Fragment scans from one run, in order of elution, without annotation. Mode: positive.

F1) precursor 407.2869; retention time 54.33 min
360.184 100
361.177 24
362.183 4

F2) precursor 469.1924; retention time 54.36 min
249.006 9
383.976 100
385.032 21
423.005 16
448.899 19
450.054 17
451.105 51
452.005 21
453.044 15
467.117 33

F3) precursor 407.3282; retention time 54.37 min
360.132 100
361.145 26
362.200 4

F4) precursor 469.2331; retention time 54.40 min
249.039 14
384.110 100
385.116 28
422.151 16
422.958 18
448.971 24
451.114 60
452.040 17
453.098 23
467.101 36

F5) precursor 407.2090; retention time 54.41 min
360.183 100
361.077 26
362.181 4

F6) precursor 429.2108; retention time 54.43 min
235.074 6
336.222 5
338.164 13
356.026 4
366.064 3
382.118 8
383.957 100
385.088 21
410.948 5
411.824 11

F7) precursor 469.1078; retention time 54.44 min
383.982 100
385.039 19
422.055 14
423.037 15
448.967 22
449.856 19
451.008 62
452.157 32
453.032 13
466.986 32

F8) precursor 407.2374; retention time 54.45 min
360.126 100
361.211 26

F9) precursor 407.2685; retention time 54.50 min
360.158 100
361.138 27
362.134 3

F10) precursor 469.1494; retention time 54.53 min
248.992 13
383.983 100
385.088 22
423.017 14
449.023 16
450.030 21
451.058 58
452.152 24
453.043 19
467.048 30

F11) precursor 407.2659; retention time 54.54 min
360.118 100
361.162 25
362.235 3

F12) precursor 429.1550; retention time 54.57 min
235.074 7
336.127 5
338.159 14
356.098 4
366.092 4
381.932 11
384.162 100
385.038 22
411.125 7
412.002 10

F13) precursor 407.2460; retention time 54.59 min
360.200 100
361.150 23
362.141 4

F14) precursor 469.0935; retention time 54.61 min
384.021 100
384.989 23
422.177 19
423.100 19
448.982 22
449.998 18
451.063 53
452.002 17
453.046 12
466.971 23

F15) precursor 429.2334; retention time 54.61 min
234.996 7
336.161 5
338.217 14
356.050 5
382.092 8
383.335 9
384.006 100
385.118 22
411.102 7
411.857 11

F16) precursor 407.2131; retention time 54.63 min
360.171 100
361.076 27
362.205 3

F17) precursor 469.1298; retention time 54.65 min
384.044 100
385.130 14
422.106 14
422.819 15
449.029 17
450.006 14
450.971 59
452.021 14
453.064 23
467.128 26

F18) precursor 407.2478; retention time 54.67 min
360.120 100
361.158 26
362.219 5

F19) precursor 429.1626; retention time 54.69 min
234.998 6
336.192 5
338.210 13
356.240 3
366.134 4
382.027 8
383.972 100
384.944 20
411.009 6
411.790 11

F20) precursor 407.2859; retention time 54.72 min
360.102 100
361.170 27

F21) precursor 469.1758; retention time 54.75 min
338.152 12
384.001 100
385.143 18
422.873 12
449.045 25
450.187 17
451.004 52
452.038 20
453.096 16
466.993 21

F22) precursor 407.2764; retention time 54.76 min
360.162 100
361.224 26
362.144 3

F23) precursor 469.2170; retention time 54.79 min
248.903 18
383.956 100
385.080 22
421.935 16
448.932 26
449.995 23
451.057 71
452.091 20
453.074 15
467.028 28

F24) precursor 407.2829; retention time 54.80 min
360.202 100
361.217 27
362.214 3

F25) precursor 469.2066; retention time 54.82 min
249.009 17
384.059 100
385.091 22
421.937 19
422.973 19
449.006 28
450.005 16
451.053 87
452.091 21
467.006 37

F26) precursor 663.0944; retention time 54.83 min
551.039 17
607.045 100
608.190 12

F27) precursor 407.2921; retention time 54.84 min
360.197 100
361.188 27

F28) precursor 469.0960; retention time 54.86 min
384.073 100
385.012 20
422.146 20
422.843 15
448.952 22
450.123 13
451.037 63
452.052 17
452.982 17
467.028 22

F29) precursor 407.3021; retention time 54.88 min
360.085 100
361.191 31
362.271 4

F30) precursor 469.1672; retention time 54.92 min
383.977 100
385.096 15
421.982 16
422.852 11
449.011 23
450.059 19
451.073 55
452.076 13
453.005 14
466.994 32

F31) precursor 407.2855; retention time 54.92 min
360.191 100
361.210 22

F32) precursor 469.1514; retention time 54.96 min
248.952 15
383.977 100
384.941 18
422.971 14
448.944 22
449.981 14
451.058 58
452.026 26
453.046 16
467.020 25

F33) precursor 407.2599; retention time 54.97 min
360.093 100
361.196 27
362.199 3

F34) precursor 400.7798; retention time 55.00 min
353.006 16
354.115 26
354.884 21
355.983 100
381.018 31
382.173 34
382.992 61
383.895 25
385.030 35
399.023 15

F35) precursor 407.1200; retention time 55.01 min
360.145 100
361.176 26
362.225 3

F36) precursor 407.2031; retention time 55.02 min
360.198 100
361.215 23
362.221 3

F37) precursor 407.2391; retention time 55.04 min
360.113 100
361.167 26

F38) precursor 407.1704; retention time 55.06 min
360.125 100
361.264 26
362.303 4
387.231 3
405.174 3

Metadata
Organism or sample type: Natranaeroarchaeum aerophilus
Acquired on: LTQ XL
Sample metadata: setting: hypersaline lake isolate; material: archaeal biomass lipid extract
Title: Lipidome of archaea From Hypersaline Lakes2
Accession: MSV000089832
